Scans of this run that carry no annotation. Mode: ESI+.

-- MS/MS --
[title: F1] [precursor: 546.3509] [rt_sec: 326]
M/Z,I
86.0485,4
104.0641,29
134.9662,8
146.9466,16
162.0256,6
174.0230,15
176.0385,6
176.9628,2
184.0451,2
191.0543,3
192.0632,2
195.0603,11
269.0921,2
270.0670,2
341.2928,14
342.2954,7
346.2584,2
349.1422,2
443.2493,5
463.2177,2
487.2752,100
488.2759,20
489.2708,5
529.3967,3
543.3013,3
544.2755,2
546.3510,16

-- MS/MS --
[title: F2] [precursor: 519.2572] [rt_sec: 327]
M/Z,I
104.0639,4
124.9608,3
130.0078,1
135.0555,1
149.0641,1
160.0399,3
162.0186,1
163.0083,3
184.0446,13
194.0835,1
195.0613,3
197.0464,1
251.0221,1
251.1237,2
339.1761,1
349.1688,1
363.1631,3
437.1960,6
457.2161,1
463.1927,1
493.3637,1
502.3087,1
516.1884,1
516.2969,1
516.3334,1
517.2629,2
517.3663,62
519.2579,100

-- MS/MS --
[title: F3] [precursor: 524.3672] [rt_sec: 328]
M/Z,I
86.0472,2
104.0643,19
104.9496,2
124.9609,8
134.9651,3
160.0432,4
160.9868,2
184.0441,100
185.0491,5
195.0624,5
258.0946,4
289.1329,2
341.2918,6
346.2722,2
399.2141,2
437.1989,2
506.3593,6
507.3512,3
521.1657,2
521.2523,4
521.3834,2
522.2703,4
522.3405,4
524.3658,27

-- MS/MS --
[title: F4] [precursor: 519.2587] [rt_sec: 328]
M/Z,I
104.0630,1
124.9623,1
160.0431,2
163.0050,1
184.0444,9
186.9657,2
195.0599,2
337.0921,1
363.1670,1
437.1940,4
438.1996,2
475.2149,1
516.3478,1
517.1179,1
517.2447,2
517.2828,2
517.3665,100
519.2560,79

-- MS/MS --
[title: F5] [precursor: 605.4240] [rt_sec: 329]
M/Z,I
160.0461,10
163.0087,5
175.0099,7
181.0459,6
184.0443,9
195.0602,37
209.0521,5
212.0678,5
295.1540,5
305.2264,7
341.1854,5
437.1933,7
438.2080,5
463.2190,7
519.2613,17
520.2603,30
521.2681,9
602.4138,5
603.2739,10
603.3469,9
605.4244,100

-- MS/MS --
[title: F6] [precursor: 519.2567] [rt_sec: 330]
M/Z,I
104.9494,1
134.9623,1
160.0428,11
161.0454,6
163.0042,2
183.9683,1
184.0442,8
195.0619,2
202.0628,1
239.1252,1
307.0933,1
328.1099,1
359.1959,1
437.1985,3
463.2153,2
475.2010,1
481.3380,1
498.3690,3
499.3696,2
501.2086,1
516.3477,2
517.2569,2
517.2989,1
517.3666,24
519.2581,100

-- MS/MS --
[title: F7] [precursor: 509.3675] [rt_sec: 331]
M/Z,I
104.9494,1
134.9659,1
160.0390,2
163.0050,1
195.0589,11
196.0612,1
197.0447,1
232.0727,1
253.0916,1
256.2447,1
317.1642,1
506.3437,2
507.2444,1
507.2945,1
507.3483,4
509.3683,100

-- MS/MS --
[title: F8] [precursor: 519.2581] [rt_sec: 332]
M/Z,I
95.9997,1
160.0417,3
161.0433,1
163.0064,1
184.0454,2
195.0556,1
220.0178,1
239.0668,1
251.0272,1
363.1643,1
437.1945,1
475.2172,1
516.3364,1
517.1624,1
517.2538,1
517.3688,11
519.2586,100

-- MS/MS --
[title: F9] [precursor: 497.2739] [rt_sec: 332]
M/Z,I
104.9482,2
111.0028,2
155.0296,2
160.0418,2
184.0446,3
195.0587,5
202.0594,2
217.0686,2
252.0439,2
293.0924,2
337.0871,2
385.1425,2
424.3169,3
438.2186,2
441.2105,24
442.2185,4
494.1982,2
494.3265,3
495.1623,3
495.2704,2
495.3464,5
497.2764,100

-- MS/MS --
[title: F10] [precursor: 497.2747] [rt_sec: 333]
M/Z,I
86.0476,1
104.0639,2
132.9472,1
134.0660,1
134.9676,2
147.0799,1
148.0028,1
160.0439,1
184.0429,3
195.0616,3
202.0571,1
309.0969,1
385.1427,3
441.2088,27
442.2115,6
443.2066,2
494.2885,2
494.3232,2
495.1687,1
495.2373,2
495.3064,2
497.2748,100

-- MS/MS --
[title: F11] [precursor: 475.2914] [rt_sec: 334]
M/Z,I
134.9659,2
171.0474,1
174.9851,2
195.0588,5
196.0679,2
251.0263,90
252.0297,15
269.0403,4
307.0941,100
308.0957,15
309.1004,3
309.1868,2
363.1599,84
364.1640,25
365.1725,2
419.2269,7
420.2310,2
473.2762,1
473.3385,13

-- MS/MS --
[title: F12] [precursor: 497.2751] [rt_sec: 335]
M/Z,I
104.9470,2
137.0220,2
160.0465,2
184.0434,2
195.0597,7
385.1440,3
441.2095,22
442.2111,6
494.3359,2
495.1581,2
495.2409,2
495.3443,4
497.2763,100

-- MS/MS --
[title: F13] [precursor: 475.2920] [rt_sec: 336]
M/Z,I
95.0377,3
120.9511,3
134.9679,5
147.0809,5
161.1013,3
164.0400,3
174.9809,3
195.0638,8
251.0259,86
252.0291,20
253.0266,3
269.0387,4
307.0926,100
308.0983,17
325.1281,3
363.1597,95
364.1650,17
365.1633,7
419.2300,7
473.1486,3
473.2533,2
473.3372,36

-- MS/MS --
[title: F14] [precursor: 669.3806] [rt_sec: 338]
M/Z,I
138.0258,5
163.0013,1
184.0419,1
194.0854,2
195.0601,100
196.0620,10
228.9597,1
307.0953,3
308.0969,1
337.0940,2
343.1987,1
363.1616,11
365.1644,1
370.1533,1
419.2274,3
420.2338,3
475.2947,1
476.3026,1
489.3509,4
505.2335,1
519.2574,2
585.3552,1
613.3452,3
614.3655,1
667.2489,2
667.3065,2
667.4341,2

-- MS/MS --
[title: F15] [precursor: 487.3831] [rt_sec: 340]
M/Z,I
134.9656,2
159.0348,2
160.0428,100
161.0459,9
163.0045,2
175.0547,3
176.9847,2
177.0735,4
195.0605,6
363.1612,4
403.1935,2
417.1912,2
468.3492,3
470.3586,2
472.2885,2
485.3080,2
485.3711,2

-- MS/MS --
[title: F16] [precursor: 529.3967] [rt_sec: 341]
M/Z,I
89.0142,1
133.0507,3
135.0798,1
148.0395,3
160.0429,100
161.0467,13
162.0531,1
175.0573,3
176.0385,1
177.0731,3
193.0675,2
195.0585,2
230.0549,1
324.3112,1
352.3115,3
377.2557,1
466.3679,3
467.3690,2
493.3728,2
494.3634,4
495.3543,1
511.3836,20
512.3851,8
513.3876,2
527.2816,1
527.3641,1

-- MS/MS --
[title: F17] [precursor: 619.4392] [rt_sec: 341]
M/Z,I
120.9482,2
123.9551,1
163.0065,1
186.9683,2
195.0603,19
196.0638,2
287.9285,2
289.9240,3
291.9233,3
331.9362,4
333.9351,2
351.9471,3
354.9283,2
393.9600,10
413.9639,5
415.9597,6
416.9567,2
455.9806,6
457.9756,2
475.9863,7
477.9827,17
495.9936,1
535.2481,2
540.0012,37
541.0048,4
558.0147,10
616.4122,1
619.4395,100

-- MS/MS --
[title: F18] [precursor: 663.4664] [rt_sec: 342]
M/Z,I
137.0202,4
163.0091,4
188.9417,3
195.0610,19
228.9580,5
232.0766,3
306.2359,3
309.1153,8
309.1571,5
310.1224,4
311.1375,3
325.1937,3
327.2627,3
377.2586,7
519.2602,5
573.3444,3
575.4333,4
660.4084,5
661.3718,7
661.4485,6
663.4672,100

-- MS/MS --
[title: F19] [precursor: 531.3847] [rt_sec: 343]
M/Z,I
104.9501,1
136.0237,1
160.0436,12
161.0474,1
174.9991,1
175.0571,1
176.0388,2
193.0696,1
195.0644,1
493.3768,1
494.3541,1
511.3891,3
512.3880,1
529.2458,1
529.3066,1
529.3528,1
531.3840,100

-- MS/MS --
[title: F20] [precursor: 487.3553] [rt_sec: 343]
M/Z,I
104.9508,1
132.0434,1
134.9653,1
160.0428,31
160.9864,1
161.0470,4
177.0733,1
195.0636,2
305.1421,1
323.1802,3
324.1877,1
352.3113,1
452.3460,1
467.3572,1
468.3480,1
469.3565,1
484.3318,1
487.3558,100

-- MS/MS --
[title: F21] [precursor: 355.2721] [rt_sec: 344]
M/Z,I
72.0307,5
79.0047,5
81.0210,7
83.0373,6
91.0082,4
93.0239,4
95.0397,15
96.0438,4
104.9502,10
109.0589,8
133.0599,3
147.0839,4
175.1179,3
307.2485,8
308.2500,18
309.2607,3
353.1363,5
353.1719,4
353.3127,5
355.2701,100

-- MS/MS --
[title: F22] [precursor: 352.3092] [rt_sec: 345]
M/Z,I
67.0009,6
72.0291,30
81.0211,12
90.0454,29
93.0230,5
95.0402,16
98.9989,2
104.9488,31
107.0429,7
109.0593,15
119.0451,2
121.0617,4
123.0804,2
133.0659,3
135.0809,4
137.0942,3
149.0973,3
173.1000,2
175.1165,2
186.9651,6
245.2072,2
268.9760,2
306.2632,2
307.2470,100
308.2503,23
309.2495,5
350.2701,7
352.3077,31

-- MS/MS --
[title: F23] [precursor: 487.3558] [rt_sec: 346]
M/Z,I
104.9542,2
120.0497,2
134.9682,3
144.0463,8
148.0401,3
160.0432,45
160.9854,3
161.0459,4
195.0598,5
209.1035,2
211.0459,2
323.1801,6
324.1883,2
363.1554,2
467.3590,4
469.3799,2
485.1024,6
485.2796,2
487.3563,100

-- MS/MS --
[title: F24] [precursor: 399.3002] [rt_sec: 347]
M/Z,I
104.9493,3
134.0101,5
195.0597,3
307.2460,17
397.2831,3
399.2989,100

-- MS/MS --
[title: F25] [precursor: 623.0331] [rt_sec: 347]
M/Z,I
195.0601,22
196.0613,4
287.9297,5
289.9264,9
329.9465,4
331.9392,6
351.9479,9
353.9441,7
393.9580,17
395.9563,8
413.9671,14
415.9614,18
455.9827,19
456.9852,4
475.9878,16
477.9818,32
540.0023,83
540.9969,7
558.0134,27
619.4376,4
620.4442,10
621.4478,5
623.0333,100

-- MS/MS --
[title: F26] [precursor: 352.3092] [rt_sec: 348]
M/Z,I
67.0023,5
70.0113,3
72.0299,49
73.0323,3
79.0065,4
81.0212,16
90.0449,38
91.0077,3
93.0232,4
95.0404,27
96.0418,4
98.9984,2
104.9499,28
107.0439,7
109.0587,9
119.0433,5
121.0597,3
123.0772,3
149.0977,5
161.0972,3
163.0119,3
165.1317,3
186.9663,8
195.0622,4
307.2475,100
308.2497,20
350.2697,4
352.3078,40

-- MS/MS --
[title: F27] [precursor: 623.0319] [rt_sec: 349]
M/Z,I
186.9629,6
195.0590,22
196.0633,4
289.9295,6
311.9300,4
331.9394,9
333.9373,5
351.9451,6
353.9409,5
393.9626,26
413.9668,10
415.9651,9
455.9799,15
457.9753,7
475.9885,17
477.9833,41
537.4046,4
540.0028,90
541.0027,13
558.0140,28
619.4417,8
620.4455,11
621.4108,4
621.4418,4
623.0328,100

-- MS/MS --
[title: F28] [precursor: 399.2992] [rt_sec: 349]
M/Z,I
81.0222,5
120.9466,6
121.0273,5
156.9557,7
306.2626,5
307.2436,12
308.2714,5
399.2988,100

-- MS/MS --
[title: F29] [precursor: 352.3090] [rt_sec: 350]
M/Z,I
67.0018,6
69.0179,5
72.0296,44
79.0055,4
81.0216,12
90.0454,39
91.0081,5
91.0500,3
93.0248,4
95.0397,16
96.0418,4
104.9493,35
105.0262,4
107.0422,5
109.0599,9
119.0461,10
121.0246,3
121.0623,15
135.0811,4
161.1012,3
186.9671,20
191.0464,3
195.0616,5
307.2480,100
308.2516,21
350.1220,3
350.2744,11
352.3091,53

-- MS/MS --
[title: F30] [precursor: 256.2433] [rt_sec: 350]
M/Z,I
74.0097,1
83.0368,1
88.0281,11
100.0317,2
102.0460,7
104.9476,2
105.0268,1
116.0659,3
130.0831,1
139.0780,1
144.1019,2
158.1223,1
176.9832,1
256.2437,100

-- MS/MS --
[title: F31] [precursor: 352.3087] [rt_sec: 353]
M/Z,I
69.0186,6
72.0301,27
79.0031,6
81.0215,15
90.0454,42
91.0535,5
93.0236,11
94.0322,8
95.0402,26
104.9498,100
107.0417,8
109.0587,10
147.0787,5
163.0023,7
177.1316,5
186.9663,40
195.0607,9
268.9805,6
307.2473,97
308.2472,19
309.2553,7
350.2723,14
352.3101,49

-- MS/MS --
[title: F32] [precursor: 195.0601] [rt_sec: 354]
M/Z,I
68.9931,2
83.0122,6
108.9981,4
110.0294,24
111.0148,1
111.0315,1
123.0033,13
138.0297,100
139.0328,5
195.0601,28

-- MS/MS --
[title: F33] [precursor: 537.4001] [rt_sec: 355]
M/Z,I
89.0113,3
118.9321,2
120.9468,2
133.0476,4
134.9650,3
177.0834,2
195.0589,3
198.0621,2
282.2625,3
307.1035,2
327.1882,2
329.0757,4
353.2557,3
354.2644,2
363.1666,3
497.2718,5
498.2820,3
534.3690,2
535.3232,6
535.3857,36
537.3991,100

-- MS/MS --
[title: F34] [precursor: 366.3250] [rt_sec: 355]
M/Z,I
67.0003,2
69.0185,2
79.0087,1
81.0215,11
93.0233,3
95.0412,8
98.0527,2
105.0268,1
107.0434,2
109.0589,8
119.0455,2
120.9469,2
121.0604,2
123.0769,2
131.0479,1
135.0802,1
137.0956,1
147.0840,2
149.0996,2
161.1012,1
263.1853,2
296.2793,2
306.2652,2
307.2475,100
308.2510,20
309.2558,2
366.3257,20

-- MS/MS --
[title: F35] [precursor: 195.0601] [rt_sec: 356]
M/Z,I
68.9934,2
83.0123,6
108.9980,4
110.0292,25
111.0320,1
123.0034,13
138.0298,100
139.0327,7
195.0602,31

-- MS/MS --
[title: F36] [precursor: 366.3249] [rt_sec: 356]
M/Z,I
67.0020,3
79.0066,1
81.0216,7
91.0094,1
93.0258,4
95.0411,10
96.0435,1
97.0554,1
105.0265,1
107.0453,2
109.0597,4
120.9487,2
121.0610,2
123.0782,3
133.0639,2
134.9666,1
135.0808,1
137.0962,1
149.0625,1
151.1154,2
296.2785,3
307.2477,100
308.2514,19
309.2496,3
366.3264,18

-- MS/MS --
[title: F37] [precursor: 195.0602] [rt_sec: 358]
M/Z,I
68.9934,1
83.0123,6
108.9976,4
110.0292,21
111.0152,1
123.0035,13
138.0297,100
139.0334,7
195.0603,29

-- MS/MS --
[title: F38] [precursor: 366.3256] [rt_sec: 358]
M/Z,I
67.0004,4
81.0203,7
83.0357,3
93.0243,3
95.0396,10
96.0447,2
104.0639,1
107.0420,3
109.0596,8
110.0599,2
119.0482,1
120.0478,1
121.0596,4
123.0428,2
133.0646,2
135.0780,3
137.0965,2
147.0796,2
149.0612,2
149.1021,1
195.0602,2
296.2765,2
307.2473,100
308.2508,23
309.2592,4
322.2167,2
364.1855,1
366.3247,15

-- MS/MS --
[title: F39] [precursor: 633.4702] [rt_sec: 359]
M/Z,I
195.0630,1
304.2454,12
305.2485,2
319.2086,4
320.2112,1
325.1962,1
335.2050,1
337.2215,18
338.2261,4
353.2538,37
354.2565,6
355.2575,1
379.2707,4
380.2723,1
630.3868,1
630.4396,1
631.3969,6
631.4551,4
633.4711,100

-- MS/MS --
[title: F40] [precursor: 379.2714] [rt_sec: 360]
M/Z,I
95.9984,8
98.0525,16
110.0186,6
116.0665,16
117.0700,7
138.0304,7
184.8580,6
195.0602,24
282.2701,5
307.2505,15
318.2281,9
320.2422,11
321.1634,7
337.1938,11
377.1722,8
377.3024,9
379.2714,100

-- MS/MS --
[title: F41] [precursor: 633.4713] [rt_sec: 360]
M/Z,I
161.0484,1
195.0608,6
196.0632,1
304.2449,2
312.1141,1
319.2117,3
320.2167,1
325.2021,1
326.2025,1
335.2058,1
337.2215,17
338.2290,4
339.2216,1
353.2534,6
354.2539,1
379.2723,3
389.2494,1
521.3405,1
615.4641,1
630.4083,2
631.3960,10
631.4495,4
633.4718,100

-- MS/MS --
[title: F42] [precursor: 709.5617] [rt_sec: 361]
M/Z,I
104.9473,3
140.0275,2
162.0537,2
163.0114,2
195.0611,10
198.0564,2
320.2394,2
325.1962,59
326.2002,14
337.1007,3
350.2473,2
351.1927,2
353.2550,43
354.2574,14
355.2612,2
356.2236,2
365.1348,2
378.2832,2
378.3296,3
379.2187,2
379.2717,100
380.2746,27
381.2912,4
529.3828,5
627.4295,2
706.5142,4
707.4553,5
707.5095,5

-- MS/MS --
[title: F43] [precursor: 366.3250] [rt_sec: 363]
M/Z,I
81.0202,9
83.0392,4
95.0409,10
99.0011,3
104.9480,2
107.0427,5
109.0582,5
123.0791,5
137.0967,3
163.0053,3
181.0528,2
195.0611,3
283.2674,3
296.2730,5
307.2477,100
308.2516,16
366.3274,19

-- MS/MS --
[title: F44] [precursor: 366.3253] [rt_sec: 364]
M/Z,I
81.0225,7
95.0409,11
102.0477,4
107.0435,5
109.0602,9
120.9479,7
123.0785,4
173.1071,3
278.1190,3
307.2475,100
308.2498,22
309.2547,3
325.1989,4
366.3224,11

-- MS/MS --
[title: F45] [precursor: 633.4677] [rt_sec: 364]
M/Z,I
128.9138,4
134.9668,4
180.0769,4
184.8581,11
195.0606,24
209.0671,3
276.1602,4
298.9875,4
325.1956,11
337.2221,12
338.2246,5
351.2146,4
353.2569,5
630.3978,5
630.4421,5
631.2620,4
631.3205,4
631.3978,72
633.4687,100

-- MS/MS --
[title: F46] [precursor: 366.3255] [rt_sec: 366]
M/Z,I
69.0176,5
81.0207,7
95.0383,10
105.0251,4
109.0598,6
119.0443,6
121.0635,7
123.0788,9
149.0987,4
184.8584,5
263.2192,5
307.1375,7
307.2471,100
308.2509,17
325.1998,5
364.1382,4
366.3233,19

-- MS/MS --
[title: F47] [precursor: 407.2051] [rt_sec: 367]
M/Z,I
95.9992,4
104.9487,9
120.0410,37
160.9870,13
166.0541,7
184.8579,5
325.1962,100
326.1997,32
351.1725,4
405.3285,5

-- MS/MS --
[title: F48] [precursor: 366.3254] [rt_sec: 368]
M/Z,I
81.0205,5
95.0394,7
109.0582,10
120.9491,9
121.0607,5
123.0792,4
195.0636,4
307.2479,100
308.2552,11
366.3253,11

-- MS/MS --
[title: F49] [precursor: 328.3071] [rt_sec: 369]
M/Z,I
72.0299,16
85.0518,2
88.0289,1
90.0446,11
91.0464,1
95.0403,2
104.9477,2
184.8584,2
283.2455,100
284.2487,18
285.2561,1
310.2957,1
328.3062,13

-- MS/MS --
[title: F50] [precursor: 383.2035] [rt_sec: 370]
M/Z,I
104.9497,17
134.9686,6
137.0672,9
184.8589,13
185.8602,8
195.0585,31
196.0614,5
197.0511,8
209.0467,5
255.1115,6
301.1949,100
302.1988,25
328.3044,6
381.1834,14

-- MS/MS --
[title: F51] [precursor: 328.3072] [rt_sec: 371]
M/Z,I
70.0134,1
71.0350,1
72.0293,17
81.0216,1
85.0521,1
90.0450,12
95.0409,1
109.0600,2
184.8589,2
283.2455,100
284.2490,20
285.2489,2
310.2961,1
328.3066,14

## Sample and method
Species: Pseudomonas fluorescens
MS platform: impact HD
Study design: Bacterial strains (Paenibacillus peoriae, Pseudomonas fluorescens and an unknown Paenibacillus) were grown on ground coffee and sampled over a time course of 0 to 7 days. Coffee without inoculum serves as a matrix control.
This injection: time: day 2; extract: 50% methanol in water; material: ground coffee culture extract
Title: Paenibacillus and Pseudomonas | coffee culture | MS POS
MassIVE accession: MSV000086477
